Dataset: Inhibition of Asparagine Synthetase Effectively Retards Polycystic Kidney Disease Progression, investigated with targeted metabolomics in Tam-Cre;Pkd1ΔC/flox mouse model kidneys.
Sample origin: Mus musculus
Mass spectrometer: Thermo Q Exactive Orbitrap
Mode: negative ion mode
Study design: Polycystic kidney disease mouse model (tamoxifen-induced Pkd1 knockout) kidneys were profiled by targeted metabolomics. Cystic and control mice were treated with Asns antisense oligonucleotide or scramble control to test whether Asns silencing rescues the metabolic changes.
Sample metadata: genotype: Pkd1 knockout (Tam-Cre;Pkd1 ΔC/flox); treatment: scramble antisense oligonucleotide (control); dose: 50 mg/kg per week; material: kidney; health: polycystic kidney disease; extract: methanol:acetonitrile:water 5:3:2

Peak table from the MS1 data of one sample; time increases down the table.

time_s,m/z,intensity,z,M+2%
24,187.010,1.0e5,-,-
24,98.025,3.2e5,-,-
24,134.895,1.6e5,-,-
24,112.986,1.3e5,-,-
24,109.041,1.2e5,-,-
24,83.025,7.9e5,-,-
24,80.917,4.0e5,-,-
25,141.017,4.0e5,-,-
25,89.024,1.7e5,-,-
25,97.041,1.6e5,-,-
26,109.041,1.2e5,-,-
26,117.929,1.6e5,-,-
26,766.540,9.2e4,1,-
26,810.529,6.8e4,1,-
26,747.518,6.7e4,1,-
26,126.965,5.0e5,-,-
26,98.025,3.2e5,-,-
26,115.051,3.0e5,-,-
26,86.025,1.8e5,-,-
27,113.036,1.7e5,-,-
27,69.009,1.3e5,-,-
27,103.004,1.1e5,-,-
27,74.025,3.0e5,-,-
27,134.895,1.5e5,-,-
27,112.986,1.4e5,-,-
28,83.025,8.0e5,-,-
28,97.041,1.8e5,-,-
28,127.001,2.5e5,-,-
28,103.004,1.3e5,-,-
29,141.017,3.9e5,-,-
29,177.968,1.4e5,-,-
29,89.024,1.8e5,1,-
29,99.020,1.4e5,-,-
29,69.009,1.4e5,-,-
30,126.965,5.0e5,-,-
30,177.968,1.3e5,-,-
30,234.976,6.6e5,-,-
30,222.956,7.9e4,-,-
31,236.971,2.7e5,-,-
31,134.895,1.7e5,-,-
31,174.955,1.5e5,-,-
31,176.970,7.7e4,-,-
31,177.968,1.4e5,-,-
31,220.960,2.1e5,-,-
31,325.558,1.2e5,-,-
32,68.014,2.8e5,-,-
32,653.155,2.4e5,1,-
32,369.590,1.9e5,2,-
32,304.037,1.8e5,-,-
32,462.067,1.1e5,-,-
32,320.062,9.5e4,-,-
32,321.040,9.3e4,-,-
32,609.082,7.9e4,1,-
32,280.450,4.6e5,2,-
32,115.051,3.7e5,-,-
32,579.027,2.6e5,-,-
32,281.448,1.9e5,-,-
32,289.068,1.8e5,-,-
32,78.959,1.5e5,-,-
32,497.065,1.0e5,-,-
32,621.929,9.1e4,-,-
32,553.092,7.2e4,-,-
32,230.530,5.3e5,-,-
32,87.009,2.6e5,-,-
32,289.010,1.8e5,-,-
32,328.943,1.4e5,-,-
32,296.938,1.3e5,-,-
32,314.927,1.2e5,-,-
32,362.880,1.1e5,-,-
32,327.072,1.0e5,-,-
32,276.042,8.3e4,-,-
32,404.424,7.8e4,-,-
32,330.938,7.5e4,-,-
32,294.993,6.9e4,-,-
33,371.538,4.1e5,-,-
33,310.954,3.9e5,-,-
33,535.084,3.5e5,2,-
33,494.886,3.5e5,1,88
33,184.955,2.2e5,-,-
33,305.551,2.2e5,-,-
33,250.932,2.1e5,-,-
33,498.878,1.2e5,-,-
33,366.889,1.0e5,-,-
33,420.956,9.6e4,-,-
33,130.965,8.4e4,-,-
33,188.934,7.7e4,-,-
33,196.976,7.3e5,-,-
33,293.943,6.7e5,-,-
33,279.937,5.0e5,-,-
33,426.507,3.8e5,2,-
33,290.945,2.7e5,-,-
33,304.061,2.4e5,-,-
33,667.065,2.2e5,-,-
33,742.068,2.2e5,1,-
33,86.025,2.0e5,-,-
33,151.040,2.0e5,-,-
33,392.961,1.9e5,-,-
33,158.960,1.8e5,-,-
33,281.933,1.6e5,-,-
33,592.854,1.6e5,-,-
